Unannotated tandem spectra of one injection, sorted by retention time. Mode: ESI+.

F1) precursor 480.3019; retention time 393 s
above 40% of base peak: 339.285 / 478.312. 10-40%: 340.285 / 165.089 / 308.294 / 477.315 / 313.267 / 460.305 / 477.275 / 279.150 / 149.056 / 81.069 / 233.073 / 83.085. below 10%: 437.181 / 135.115 / 137.095 / 149.129.

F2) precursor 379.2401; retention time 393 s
above 40% of base peak: 163.073 / 105.032 / 379.238. 10-40%: 164.076. below 10%: 377.311 / 106.035 / 377.220.

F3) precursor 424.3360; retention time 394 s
above 40% of base peak: 424.336 / 85.028. 10-40%: 144.099. below 10%: 201.149 / 341.262 / 419.173 / 133.099 / 83.083 / 263.235 / 81.069 / 365.265 / 121.099 / 342.263 / 161.130 / 123.114 / 111.116 / 109.098 / 135.113.

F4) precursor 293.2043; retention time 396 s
above 40% of base peak: 105.033 / 215.020 / 197.010 / 149.057. 10-40%: 163.025 / 178.999 / 181.036 / 118.999 / 160.992 / 293.205 / 95.049 / 77.037 / 100.988 / 165.088 / 109.065. below 10%: 233.027 / 95.085 / 249.005.

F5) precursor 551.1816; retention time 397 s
above 40% of base peak: 149.057. 10-40%: 150.061 / 105.032. below 10%: 193.082 / 333.089 / 548.371.

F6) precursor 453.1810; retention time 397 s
above 40% of base peak: 453.181. 10-40%: 155.068. below 10%: 331.146 / 89.059 / 157.084 / 163.133 / 145.119 / 173.080 / 369.156 / 451.301 / 317.187 / 111.042 / 217.103 / 190.950 / 451.260 / 387.163 / 172.939 / 154.930.

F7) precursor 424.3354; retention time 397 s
above 40% of base peak: 424.335 / 337.201 / 85.027. 10-40%: 419.169 / 355.210 / 338.200 / 319.191 / 149.095 / 401.161 / 109.100 / 341.257 / 105.031. below 10%: 135.119 / 422.284 / 83.086 / 119.082 / 133.099 / 144.101.

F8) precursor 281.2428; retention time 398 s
above 40% of base peak: 95.084 / 133.099 / 109.100 / 147.115 / 119.083 / 81.069 / 107.083 / 83.084 / 121.099 / 97.099. 10-40%: 161.132 / 93.068 / 105.067 / 123.115 / 135.114 / 91.052 / 151.109 / 175.146.

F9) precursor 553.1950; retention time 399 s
above 40% of base peak: 553.195. 10-40%: 333.089 / 149.057. below 10%: 334.094 / 431.164 / 105.032 / 163.073 / 551.320 / 233.076 / 536.330 / 150.060 / 550.330 / 432.167 / 193.084.

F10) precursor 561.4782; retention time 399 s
above 40% of base peak: 561.479. 10-40%: 559.371 / 543.468. below 10%: 405.366 / 419.381 / 321.273 / 109.099 / 307.259 / 95.084 / 293.243 / 463.371 / 391.351 / 544.470 / 81.069 / 449.356 / 445.360 / 123.115 / 477.388.

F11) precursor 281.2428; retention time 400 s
above 40% of base peak: 95.085 / 109.099 / 81.069 / 147.115 / 107.084 / 97.100 / 119.084 / 83.084 / 133.098 / 121.099 / 93.068 / 91.053. 10-40%: 105.068 / 161.129 / 123.115 / 69.068 / 135.115 / 245.221.

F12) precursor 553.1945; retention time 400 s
above 40% of base peak: 553.195. 10-40%: 333.088 / 431.161. below 10%: 334.092 / 432.165 / 149.057 / 106.048 / 551.345 / 163.072 / 388.297 / 233.076 / 105.030 / 335.096 / 373.122 / 370.292 / 433.165 / 550.340.

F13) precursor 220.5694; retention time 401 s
above 40% of base peak: 105.032 / 215.020 / 197.009 / 178.999. 10-40%: 160.988 / 150.982 / 95.048 / 77.038 / 216.022. below 10%: 168.992 / 117.000 / 153.993 / 198.011 / 106.038 / 170.993 / 196.971 / 214.975.

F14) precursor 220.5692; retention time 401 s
above 40% of base peak: 105.032 / 215.020 / 197.009 / 179.000. 10-40%: 95.049 / 160.989 / 150.983 / 77.038. below 10%: 106.035 / 168.993 / 216.023 / 170.993 / 179.999 / 198.012 / 199.055 / 153.991 / 164.987.

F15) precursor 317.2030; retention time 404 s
above 40% of base peak: 149.057. 10-40%: 105.032 / 317.202 / 150.059. below 10%: 121.102 / 109.101 / 147.114.

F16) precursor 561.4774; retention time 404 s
above 40% of base peak: 561.477. 10-40%: 559.370 / 543.467 / 307.258. below 10%: 449.354 / 419.382 / 321.273 / 433.398 / 95.084 / 293.242 / 109.099 / 431.380 / 525.456 / 435.338 / 405.367 / 544.470 / 463.371 / 135.115.

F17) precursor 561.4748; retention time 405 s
above 40% of base peak: 561.476. 10-40%: 559.369 / 543.464 / 307.256. below 10%: 419.379 / 321.272 / 449.353 / 95.084 / 293.242 / 405.365 / 109.098 / 81.068 / 463.367 / 433.395 / 123.115 / 544.467 / 525.455 / 279.225.

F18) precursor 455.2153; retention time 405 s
above 40% of base peak: 455.216. 10-40%: 399.152. below 10%: 353.151 / 453.310 / 400.158 / 121.099 / 325.156 / 133.095 / 251.082 / 325.089 / 107.084 / 369.155 / 83.083 / 452.322 / 149.091 / 423.186 / 157.084 / 367.125.

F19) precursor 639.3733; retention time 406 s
above 40% of base peak: 639.371. 10-40%: 637.365 / 133.085. below 10%: 637.699 / 177.111 / 247.204 / 89.059 / 451.225 / 337.202 / 407.200 / 144.076 / 166.089 / 338.205 / 495.251 / 291.229 / 121.064 / 188.102 / 355.214.

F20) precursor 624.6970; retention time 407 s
above 40% of base peak: 622.022. 10-40%: 624.695 / 623.025 / 540.001. below 10%: 477.985 / 558.010 / 622.688 / 133.084.

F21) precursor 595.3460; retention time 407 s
above 40% of base peak: 595.344. 10-40%: 593.337 / 593.673 / 133.085. below 10%: 89.059 / 177.111 / 247.204 / 144.076 / 451.227 / 407.201 / 495.251 / 121.064 / 166.089 / 291.230 / 165.089 / 147.079 / 102.067 / 539.277.

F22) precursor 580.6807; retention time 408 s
above 40% of base peak: 580.679. 10-40%: 578.672 / 579.008 / 133.087. below 10%: 89.061 / 451.234 / 247.209 / 177.114 / 407.207 / 495.261 / 121.066 / 144.079 / 578.369 / 291.235 / 166.092 / 147.082 / 578.873 / 539.287.

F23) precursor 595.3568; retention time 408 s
above 40% of base peak: 595.355. 10-40%: 593.349 / 593.683. below 10%: 133.087 / 89.060 / 177.114 / 451.232 / 247.207 / 144.078 / 407.209 / 121.066 / 166.092 / 495.260 / 291.234 / 363.182 / 165.093 / 539.288 / 188.105.

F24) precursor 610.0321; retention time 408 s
above 40% of base peak: 610.030. 10-40%: 608.024 / 608.358 / 133.087. below 10%: 606.431 / 177.114 / 607.435 / 247.208 / 451.234 / 407.208 / 89.061 / 495.261 / 144.079 / 291.234 / 166.093 / 121.066 / 188.104 / 221.141.

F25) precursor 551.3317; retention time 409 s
above 40% of base peak: 551.328. 10-40%: 549.322 / 549.656 / 133.087 / 89.061. below 10%: 451.235 / 121.066 / 247.208 / 177.114 / 407.208 / 495.259 / 144.078 / 291.235 / 124.082 / 166.092 / 165.092 / 363.178 / 102.069.

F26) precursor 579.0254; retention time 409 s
above 40% of base peak: 133.087 / 89.061 / 451.233 / 247.208 / 177.114 / 121.066 / 407.207. 10-40%: 495.260 / 144.078 / 166.092 / 291.234 / 363.179 / 577.374 / 147.083 / 539.287 / 221.140 / 102.068 / 188.106.

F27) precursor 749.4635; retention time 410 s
above 40% of base peak: 749.460. below 10%: 133.088 / 247.209 / 177.115 / 89.061 / 291.236 / 746.452 / 746.964 / 451.237 / 144.079 / 747.473 / 166.093 / 407.210 / 121.067 / 165.094 / 147.083 / 221.143 / 495.264.

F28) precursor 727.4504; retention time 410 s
above 40% of base peak: 727.447. below 10%: 133.088 / 247.210 / 177.115 / 291.236 / 89.061 / 724.438 / 724.944 / 144.080 / 166.093 / 121.067 / 451.239 / 725.454 / 407.210 / 124.083 / 495.265 / 165.094 / 102.069.

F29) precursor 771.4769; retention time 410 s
above 40% of base peak: 771.474. below 10%: 133.088 / 247.210 / 177.115 / 291.237 / 768.977 / 89.061 / 768.464 / 144.080 / 769.491 / 166.094 / 451.236 / 407.210 / 121.066 / 165.094 / 188.106 / 495.262 / 221.141.

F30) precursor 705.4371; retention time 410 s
above 40% of base peak: 705.433. below 10%: 133.088 / 247.210 / 177.115 / 291.237 / 89.061 / 702.425 / 702.927 / 144.079 / 121.067 / 451.237 / 703.432 / 407.211 / 166.093 / 359.300 / 495.263 / 165.093 / 124.083.

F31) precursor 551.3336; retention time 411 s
above 40% of base peak: 551.333. 10-40%: 549.326 / 549.661 / 133.089 / 121.067 / 89.061. below 10%: 177.115 / 407.208 / 247.208 / 451.238 / 193.125 / 495.263 / 291.238 / 166.094 / 144.079 / 124.083 / 165.094 / 147.082.

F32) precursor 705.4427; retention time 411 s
above 40% of base peak: 705.439. below 10%: 133.089 / 247.212 / 89.062 / 702.430 / 177.117 / 291.239 / 702.935 / 144.081 / 121.068 / 451.240 / 166.095 / 407.214 / 703.439 / 495.268 / 165.095 / 147.085 / 124.084.

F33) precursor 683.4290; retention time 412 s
above 40% of base peak: 683.426. below 10%: 133.089 / 247.212 / 680.416 / 89.062 / 177.117 / 680.919 / 291.239 / 451.242 / 121.068 / 144.081 / 681.424 / 407.214 / 166.095 / 495.269 / 165.096 / 147.085 / 221.144.

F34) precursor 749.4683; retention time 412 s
above 40% of base peak: 749.467. below 10%: 359.303 / 133.089 / 247.212 / 89.062 / 177.117 / 746.966 / 291.239 / 746.457 / 144.081 / 747.477 / 451.242 / 407.214 / 166.095 / 188.108 / 495.267 / 165.095 / 121.067.

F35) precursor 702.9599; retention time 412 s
above 40% of base peak: 133.089 / 247.212 / 291.240 / 89.062 / 177.117. 10-40%: 144.081 / 451.241 / 166.095 / 121.067 / 407.214 / 165.095 / 495.270 / 147.084 / 188.108 / 221.145 / 124.084 / 102.070 / 359.302.

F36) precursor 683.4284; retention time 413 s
above 40% of base peak: 683.427. below 10%: 133.089 / 247.212 / 680.418 / 89.062 / 680.921 / 177.117 / 291.239 / 144.081 / 121.068 / 451.241 / 166.095 / 407.215 / 681.424 / 495.269 / 147.084 / 165.095 / 188.109.

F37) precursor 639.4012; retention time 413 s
above 40% of base peak: 639.399. below 10%: 133.089 / 636.391 / 247.212 / 636.893 / 89.062 / 177.117 / 121.068 / 291.240 / 144.082 / 637.394 / 451.242 / 407.215 / 166.095 / 165.096 / 495.270 / 147.084 / 124.084.

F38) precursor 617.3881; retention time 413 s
above 40% of base peak: 617.386. below 10%: 614.377 / 133.089 / 247.212 / 614.879 / 89.062 / 121.068 / 177.117 / 540.018 / 291.240 / 451.243 / 144.081 / 615.380 / 407.216 / 165.095 / 147.084 / 495.269 / 166.095.

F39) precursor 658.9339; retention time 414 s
above 40% of base peak: 133.090 / 247.212 / 177.117 / 89.062 / 291.240. 10-40%: 144.081 / 121.068 / 451.241 / 166.095 / 407.214 / 495.268 / 147.084 / 165.096 / 188.109 / 221.144 / 87.047 / 102.071 / 248.216.

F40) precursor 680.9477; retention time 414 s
above 40% of base peak: 133.089 / 247.212 / 177.117 / 677.458 / 89.062 / 291.240 / 678.466. 10-40%: 144.081 / 451.243 / 121.068 / 407.214 / 166.095 / 495.268 / 165.095 / 147.085 / 188.108 / 221.144 / 149.100.

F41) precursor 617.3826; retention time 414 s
above 40% of base peak: 617.382. below 10%: 614.372 / 133.089 / 247.210 / 540.015 / 614.874 / 89.062 / 177.116 / 615.375 / 121.067 / 291.238 / 451.238 / 144.080 / 407.211 / 477.997 / 166.094 / 165.094 / 558.026.

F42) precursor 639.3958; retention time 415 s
above 40% of base peak: 639.395. below 10%: 133.088 / 636.387 / 247.211 / 636.890 / 89.061 / 177.115 / 291.238 / 121.067 / 451.239 / 144.080 / 637.388 / 166.094 / 407.211 / 495.265 / 147.083 / 165.094 / 188.107.

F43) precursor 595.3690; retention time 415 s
above 40% of base peak: 595.368. below 10%: 592.359 / 133.088 / 592.861 / 247.211 / 89.062 / 177.115 / 121.067 / 451.239 / 407.212 / 291.238 / 593.364 / 144.079 / 495.267 / 165.095 / 147.083 / 166.093 / 149.098.

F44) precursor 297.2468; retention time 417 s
above 40% of base peak: 169.125 / 95.087. 10-40%: 81.071 / 155.146 / 109.103 / 139.114 / 121.102 / 93.071 / 135.119 / 107.087. below 10%: 183.141 / 251.241 / 127.114 / 170.128 / 279.235 / 79.055 / 67.056 / 123.119.

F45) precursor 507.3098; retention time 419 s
above 40% of base peak: 507.312. below 10%: 504.307 / 133.088 / 89.061 / 505.310 / 504.807 / 177.114 / 121.066 / 247.208 / 211.097 / 451.231 / 291.236 / 85.103 / 149.098 / 407.208 / 321.249 / 147.083 / 149.061.

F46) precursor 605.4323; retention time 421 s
above 40% of base peak: 605.434. below 10%: 602.219 / 603.220 / 603.377 / 602.372 / 133.089 / 319.229 / 602.873 / 177.116 / 89.061 / 307.229.

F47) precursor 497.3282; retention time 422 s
above 40% of base peak: 497.329. below 10%: 133.089 / 155.013 / 495.315 / 494.320 / 241.221 / 89.061 / 494.819 / 177.115 / 477.309 / 85.104 / 98.986 / 144.081 / 494.265 / 289.168 / 221.143.

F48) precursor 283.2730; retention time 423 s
above 40% of base peak: 135.121 / 107.089 / 83.089 / 149.138 / 97.104 / 95.089 / 93.073 / 121.105 / 97.068 / 109.105 / 81.073. 10-40%: 163.153 / 69.073 / 111.084 / 139.116 / 125.101 / 79.058 / 177.170.

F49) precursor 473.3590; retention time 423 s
above 40% of base peak: 473.361. below 10%: 471.310 / 89.063 / 133.090 / 427.332 / 165.097.

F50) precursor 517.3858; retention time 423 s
above 40% of base peak: 517.388. below 10%: 515.337 / 515.376 / 133.090 / 89.063 / 144.083 / 177.119.

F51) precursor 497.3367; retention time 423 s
above 40% of base peak: 497.336. below 10%: 494.328 / 133.091 / 495.336 / 155.015 / 494.829 / 241.225 / 89.062 / 177.117 / 85.105 / 98.988 / 477.316 / 165.097 / 144.082 / 167.075 / 95.090 / 481.346 / 481.284.

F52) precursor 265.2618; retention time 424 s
above 40% of base peak: 135.121 / 121.105 / 95.089 / 107.089 / 81.073 / 93.073 / 109.106 / 149.138 / 247.251 / 83.089 / 97.105 / 163.153 / 79.058. 10-40%: 177.169 / 97.069 / 265.261 / 69.072 / 137.136.

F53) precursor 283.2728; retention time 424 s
above 40% of base peak: 135.121 / 107.089 / 121.105 / 149.138 / 93.073 / 83.089 / 95.089 / 97.105 / 97.068 / 109.105 / 81.073 / 163.154. 10-40%: 69.073 / 139.116 / 125.100 / 111.084 / 79.057 / 153.133.

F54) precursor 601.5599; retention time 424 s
above 40% of base peak: 283.273 / 265.262 / 247.251. 10-40%: 284.276 / 266.265 / 153.133 / 139.116 / 149.138 / 167.149. below 10%: 163.154 / 181.165 / 135.121 / 248.254 / 195.181 / 177.170 / 185.160 / 213.192 / 157.128.

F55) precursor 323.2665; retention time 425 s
above 40% of base peak: 135.121 / 121.105 / 149.138 / 323.266 / 247.251 / 163.154 / 107.089 / 95.089 / 83.089 / 265.262 / 97.105 / 109.104 / 153.133 / 139.116 / 81.073 / 177.170 / 97.068. 10-40%: 93.072.

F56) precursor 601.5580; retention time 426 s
above 40% of base peak: 283.272 / 265.261 / 247.250. 10-40%: 284.276 / 266.264 / 153.132 / 139.116 / 149.137 / 167.148 / 163.153 / 135.121 / 181.164. below 10%: 195.180 / 248.253 / 177.169 / 199.175 / 125.100 / 157.127.

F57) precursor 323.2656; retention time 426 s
above 40% of base peak: 121.105 / 323.265 / 149.138 / 247.250 / 95.088 / 135.120 / 109.104 / 107.090 / 163.153 / 97.104 / 81.073 / 83.087 / 153.132 / 93.072. 10-40%: 265.261 / 177.168 / 125.099 / 139.116.

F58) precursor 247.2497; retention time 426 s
above 40% of base peak: 93.072 / 135.121 / 121.104 / 107.089 / 149.137 / 79.057 / 81.073 / 95.088. 10-40%: 247.248 / 91.058 / 109.105 / 163.153 / 177.168 / 105.048 / 133.105 / 123.119. below 10%: 67.056 / 136.124.

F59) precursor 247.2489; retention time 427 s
above 40% of base peak: 93.073 / 107.089 / 121.105 / 135.121 / 79.057 / 149.137 / 95.088 / 91.057. 10-40%: 109.104 / 81.073 / 247.249 / 177.169 / 105.047 / 163.153 / 67.057 / 95.052 / 191.184 / 119.065.

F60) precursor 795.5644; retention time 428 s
above 40% of base peak: 795.564. below 10%: 793.549.

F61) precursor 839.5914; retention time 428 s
above 40% of base peak: 839.592. below 10%: 837.575 / 133.090.

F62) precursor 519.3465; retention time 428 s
above 40% of base peak: 519.347 / 517.385. below 10%: 516.339 / 133.089 / 516.841 / 89.062.

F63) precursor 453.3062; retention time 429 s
above 40% of base peak: 453.306. 10-40%: 450.297 / 450.798. below 10%: 133.089 / 89.062 / 451.301 / 177.115 / 251.089 / 85.103 / 275.117 / 451.802 / 73.031 / 289.169 / 428.285 / 80.058 / 87.047 / 124.083 / 251.061.

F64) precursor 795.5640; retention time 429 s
above 40% of base peak: 795.565. below 10%: 793.548.

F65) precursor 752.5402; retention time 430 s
above 40% of base peak: 752.541. below 10%: 749.522.

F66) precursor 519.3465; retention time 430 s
above 40% of base peak: 519.347 / 517.384. below 10%: 516.337 / 133.089 / 516.840 / 89.063.

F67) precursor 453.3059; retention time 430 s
above 40% of base peak: 453.306. 10-40%: 450.297 / 450.799. below 10%: 133.090 / 89.062 / 451.298 / 275.119 / 177.116 / 251.088 / 85.104 / 428.285 / 277.104 / 233.076 / 144.080 / 399.321 / 102.070 / 451.798 / 333.196.

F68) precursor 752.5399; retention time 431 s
above 40% of base peak: 751.537. 10-40%: 752.541.

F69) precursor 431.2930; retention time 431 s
above 40% of base peak: 429.331. 10-40%: 431.292 / 428.284 / 428.787. below 10%: 89.062 / 133.090 / 120.083 / 251.088.

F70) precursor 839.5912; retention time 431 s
above 40% of base peak: 839.592. below 10%: 837.574 / 133.090.

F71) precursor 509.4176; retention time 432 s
above 40% of base peak: 133.090 / 89.062 / 507.342 / 177.117. 10-40%: 85.104 / 333.198 / 71.087 / 289.170 / 327.210. below 10%: 375.209 / 134.093 / 377.223 / 111.118 / 113.135 / 144.082 / 117.094 / 127.152 / 221.144.

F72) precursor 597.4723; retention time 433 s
above 40% of base peak: 133.090 / 89.062 / 177.117. 10-40%: 85.105. below 10%: 134.092 / 415.269 / 71.087 / 595.399 / 117.094 / 127.152 / 221.144 / 340.228 / 594.407 / 113.135 / 531.402 / 99.119 / 87.046 / 362.240.

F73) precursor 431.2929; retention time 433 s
above 40% of base peak: 429.330 / 431.292 / 428.784 / 428.283. 10-40%: 133.089 / 89.063 / 251.085 / 120.084. below 10%: 277.103 / 165.096 / 166.094 / 207.062 / 429.784 / 406.266 / 177.115 / 147.120 / 233.077 / 406.775.

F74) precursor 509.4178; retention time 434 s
above 40% of base peak: 89.062 / 133.089 / 177.117. 10-40%: 85.104 / 507.343 / 333.196 / 71.088 / 377.227. below 10%: 289.169 / 134.093 / 117.094 / 375.208 / 283.182 / 99.120 / 327.212 / 87.046 / 221.147 / 144.081.

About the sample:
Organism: Homo sapiens
Instrument: impact
Clinical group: type 1 diabetes
Extract: methanol-water (1:1)
Material: feces
Method: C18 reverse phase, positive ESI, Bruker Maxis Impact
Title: SEED Grants - - Fecal
Repository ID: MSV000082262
